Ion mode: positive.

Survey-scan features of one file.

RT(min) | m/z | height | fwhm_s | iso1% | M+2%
16.91 | 536.512 | 6.2e1 | 8 | - | -
16.91 | 660.628 | 6.0e1 | 8 | - | -
16.91 | 621.605 | 4.6e1 | 11 | - | -
16.91 | 619.596 | 4.0e1 | 4 | - | -
16.91 | 543.110 | 4.0e1 | 5 | - | -
16.91 | 341.269 | 2.3e1 | 3 | - | -
16.91 | 447.897 | 1.8e1 | 5 | - | -
16.91 | 756.733 | 1.7e1 | 7 | - | -
16.91 | 454.447 | 1.2e1 | 9 | - | -
16.92 | 523.500 | 3.0e1 | 5 | - | -
16.92 | 498.506 | 3.0e1 | 5 | - | -
16.92 | 615.550 | 2.8e1 | 5 | - | -
16.92 | 760.724 | 1.7e1 | 5 | - | -
16.93 | 534.503 | 5.0e1 | 7 | - | -
16.93 | 688.675 | 4.2e1 | 6 | - | -
16.93 | 651.656 | 4.2e1 | 8 | - | -
16.93 | 686.647 | 3.5e1 | 7 | - | -
16.93 | 494.459 | 3.4e1 | 7 | - | -
16.93 | 504.459 | 1.9e1 | 3 | - | -
16.94 | 605.566 | 4.9e1 | 4 | - | -
16.94 | 702.862 | 3.4e1 | 4 | - | -
16.94 | 770.843 | 3.1e1 | 9 | - | -
16.94 | 483.458 | 1.3e1 | 4 | - | -
16.95 | 574.517 | 4.8e1 | 5 | - | -
16.95 | 560.512 | 4.6e1 | 6 | - | -
16.95 | 670.616 | 4.2e1 | 10 | - | -
16.95 | 572.508 | 3.9e1 | 9 | - | -
16.95 | 634.869 | 3.9e1 | 9 | - | -
16.95 | 484.485 | 2.8e1 | 4 | 46 | -
16.95 | 643.594 | 2.8e1 | 6 | - | -
16.95 | 695.699 | 1.3e1 | 4 | - | -
16.95 | 595.597 | 5.3e1 | 4 | - | -
16.95 | 586.522 | 4.2e1 | 6 | - | -
16.95 | 563.531 | 4.1e1 | 5 | - | -
16.95 | 730.719 | 2.9e1 | 7 | - | -
16.95 | 700.662 | 2.5e1 | 2 | - | -
16.95 | 683.622 | 2.2e1 | 5 | - | -
16.95 | 802.769 | 2.1e1 | 7 | - | -
16.96 | 672.628 | 4.5e1 | 4 | - | -
16.96 | 546.491 | 4.2e1 | 4 | - | -
16.96 | 547.500 | 3.4e1 | 3 | - | -
16.96 | 626.564 | 3.2e1 | 4 | - | -
16.96 | 720.713 | 2.8e1 | 3 | - | -
16.96 | 615.539 | 2.6e1 | 6 | - | -
16.96 | 509.489 | 2.4e1 | 5 | - | -
16.96 | 744.712 | 1.9e1 | 3 | - | -
16.96 | 974.796 | 1.3e1 | 3 | - | -
16.97 | 537.512 | 4.7e1 | 17 | - | -
16.97 | 566.880 | 4.4e1 | 9 | - | -
16.97 | 838.826 | 2.5e1 | 4 | - | -
16.98 | 570.589 | 4.4e1 | 5 | - | -
16.98 | 569.578 | 3.3e1 | 6 | - | -
16.98 | 507.458 | 1.9e1 | 5 | - | -
16.98 | 129.982 | 1.7e1 | 5 | - | -
16.99 | 496.475 | 3.7e1 | 13 | - | -
17.00 | 602.553 | 6.3e1 | 6 | - | -
17.00 | 414.267 | 3.9e1 | 6 | - | -
17.00 | 718.707 | 3.6e1 | 5 | - | -
17.00 | 542.558 | 2.9e1 | 5 | - | -
17.01 | 587.518 | 3.4e1 | 7 | - | -
17.01 | 103.955 | 2.7e1 | 12 | - | -
17.01 | 1299.467 | 2.3e1 | 5 | - | -
17.01 | 698.653 | 5.1e1 | 10 | - | -
17.01 | 697.644 | 5.0e1 | 3 | - | -
17.01 | 601.532 | 3.8e1 | 5 | - | -
17.01 | 508.485 | 3.6e1 | 4 | - | -
17.01 | 699.671 | 2.4e1 | 4 | - | -
17.02 | 995.506 | 2.0e1 | 6 | - | -
17.03 | 935.508 | 4.7e1 | 2 | - | -
17.03 | 561.510 | 4.0e1 | 8 | - | -
17.03 | 611.625 | 3.7e1 | 7 | - | -
17.03 | 533.480 | 3.2e1 | 4 | - | -
17.03 | 700.650 | 2.8e1 | 2 | - | -
17.03 | 1231.507 | 2.5e1 | 7 | - | -
17.03 | 326.879 | 1.1e1 | 5 | - | -
17.04 | 157.082 | 4.8e1 | 10 | - | -
17.04 | 583.607 | 4.0e1 | 11 | - | -
17.04 | 888.509 | 2.5e1 | 6 | - | -
17.04 | 740.717 | 1.8e1 | 4 | - | -
17.05 | 915.436 | 5.0e1 | 6 | - | -
17.05 | 512.512 | 5.0e1 | 20 | - | -
17.05 | 975.545 | 4.9e1 | 9 | - | -
17.05 | 494.463 | 4.5e1 | 8 | - | -
17.05 | 684.645 | 3.9e1 | 4 | - | -
17.05 | 599.533 | 3.2e1 | 4 | - | -
17.05 | 506.459 | 2.5e1 | 4 | - | -
17.05 | 1097.517 | 2.5e1 | 5 | - | -
17.06 | 1095.534 | 6.4e1 | 5 | - | -
17.06 | 581.563 | 6.3e1 | 9 | - | -
17.06 | 526.525 | 6.0e1 | 21 | - | -
17.06 | 975.524 | 5.5e1 | 5 | 53 | -
17.06 | 686.644 | 4.7e1 | 6 | 59 | -
17.06 | 1066.562 | 4.2e1 | 4 | - | -
17.06 | 916.464 | 2.9e1 | 4 | - | -
17.06 | 484.474 | 2.3e1 | 6 | - | -
17.06 | 1127.455 | 2.0e1 | 6 | - | -
17.06 | 977.559 | 2.0e1 | 4 | - | -
17.06 | 1007.537 | 1.9e1 | 4 | - | -
17.06 | 1195.439 | 1.8e1 | 5 | - | -
17.06 | 574.529 | 5.8e1 | 6 | - | -
